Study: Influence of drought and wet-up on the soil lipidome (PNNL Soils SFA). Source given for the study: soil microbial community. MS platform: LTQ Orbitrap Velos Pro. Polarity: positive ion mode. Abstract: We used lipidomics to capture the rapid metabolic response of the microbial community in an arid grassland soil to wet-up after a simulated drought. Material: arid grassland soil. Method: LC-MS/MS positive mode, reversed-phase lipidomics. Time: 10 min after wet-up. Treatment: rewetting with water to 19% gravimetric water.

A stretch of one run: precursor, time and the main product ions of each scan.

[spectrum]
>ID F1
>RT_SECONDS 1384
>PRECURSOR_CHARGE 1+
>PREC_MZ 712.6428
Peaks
488.513, 100.0
489.482, 14.5
693.751, 5.7
694.758, 8.3

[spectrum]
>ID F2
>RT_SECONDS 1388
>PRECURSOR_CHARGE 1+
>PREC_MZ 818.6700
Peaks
184.073, 100.0
185.076, 19.2
186.077, 10.3
538.256, 5.4
539.263, 25.2
540.268, 22.4

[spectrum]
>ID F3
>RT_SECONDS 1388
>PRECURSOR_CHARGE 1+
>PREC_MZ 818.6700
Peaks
183.996, 12.6
538.309, 4.8
539.300, 19.8
540.401, 26.5
563.228, 3.1
638.668, 3.8
656.666, 100.0
772.710, 3.2
777.022, 3.0
782.696, 8.4
786.946, 3.8
800.725, 81.4
801.832, 7.5

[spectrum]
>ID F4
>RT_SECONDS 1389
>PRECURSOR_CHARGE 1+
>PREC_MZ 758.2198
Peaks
147.065, 28.2
149.045, 37.5
207.032, 13.4
221.084, 42.9
225.043, 16.3
239.095, 7.9
266.998, 6.9
281.050, 100.0
285.009, 5.6
299.061, 40.4
326.965, 14.6
341.017, 67.9
344.975, 8.3
355.069, 37.5
359.028, 29.5
400.984, 4.2
415.036, 46.1
429.088, 14.7
475.001, 4.7
503.107, 3.4

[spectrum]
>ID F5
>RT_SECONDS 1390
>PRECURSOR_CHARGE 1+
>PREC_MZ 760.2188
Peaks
147.065, 40.4
149.044, 53.2
184.073, 22.1
221.084, 55.1
223.080, 15.7
225.043, 17.8
281.050, 100.0
282.050, 36.7
283.048, 48.9
299.061, 44.3
300.062, 15.8
301.058, 19.9
341.017, 57.7
342.017, 31.1
343.015, 43.5
355.069, 27.0
357.068, 26.2
359.027, 17.3
361.025, 21.0
415.035, 21.1
416.035, 21.0
417.033, 39.0

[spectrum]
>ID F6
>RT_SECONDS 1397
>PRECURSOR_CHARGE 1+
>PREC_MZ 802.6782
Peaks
184.010, 100.0
524.347, 3.2
640.669, 35.9
784.736, 18.9

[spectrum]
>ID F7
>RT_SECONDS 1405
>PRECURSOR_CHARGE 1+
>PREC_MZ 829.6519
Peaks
184.073, 100.0
185.077, 11.9
411.361, 8.1
429.372, 10.2
517.259, 6.7
534.262, 8.9
535.269, 21.6
550.258, 4.2
551.265, 20.3
801.564, 4.0
811.542, 3.1

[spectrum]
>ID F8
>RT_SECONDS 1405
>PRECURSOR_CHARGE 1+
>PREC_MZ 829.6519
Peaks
184.009, 7.1
411.383, 82.9
429.408, 100.0
517.412, 4.5
534.305, 7.5
535.336, 19.4
547.482, 3.4
551.313, 24.7
565.507, 3.4
793.854, 3.6
811.043, 3.8
811.719, 35.1
812.697, 6.8

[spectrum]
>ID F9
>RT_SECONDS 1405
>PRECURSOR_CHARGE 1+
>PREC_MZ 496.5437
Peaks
184.231, 8.3
231.138, 3.9
241.281, 3.8
244.288, 4.0
268.325, 100.0
269.292, 7.9
272.300, 8.2
296.339, 45.9
297.366, 5.6
311.315, 10.0
353.655, 3.4
384.376, 4.7
409.439, 3.3
440.310, 23.0
441.359, 6.9
479.578, 91.1
480.458, 3.3
488.038, 3.9

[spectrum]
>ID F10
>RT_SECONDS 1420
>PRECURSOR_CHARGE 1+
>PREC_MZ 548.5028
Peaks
419.451, 4.7
475.365, 100.0
529.542, 4.1
530.607, 19.2
531.458, 13.6

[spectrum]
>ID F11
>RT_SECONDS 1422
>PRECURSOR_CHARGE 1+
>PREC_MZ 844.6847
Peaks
184.073, 100.0
185.076, 14.5
223.996, 5.6
236.220, 6.4
248.730, 6.4
482.454, 5.3
527.212, 6.7
536.777, 6.0
539.252, 6.3
567.259, 9.6
626.792, 6.1
664.626, 8.8
695.302, 6.7
827.008, 5.2
844.676, 12.6

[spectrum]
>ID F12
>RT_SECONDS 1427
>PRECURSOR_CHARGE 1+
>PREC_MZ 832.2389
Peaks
147.065, 16.8
149.045, 24.7
184.073, 20.1
185.077, 3.0
207.032, 11.5
221.084, 49.9
225.043, 11.2
239.095, 9.3
266.999, 16.9
281.051, 53.4
285.009, 13.9
299.061, 21.0
326.965, 8.9
341.017, 31.9
344.976, 5.3
355.069, 100.0
359.028, 12.7
400.984, 14.2
415.036, 20.6
429.089, 4.4
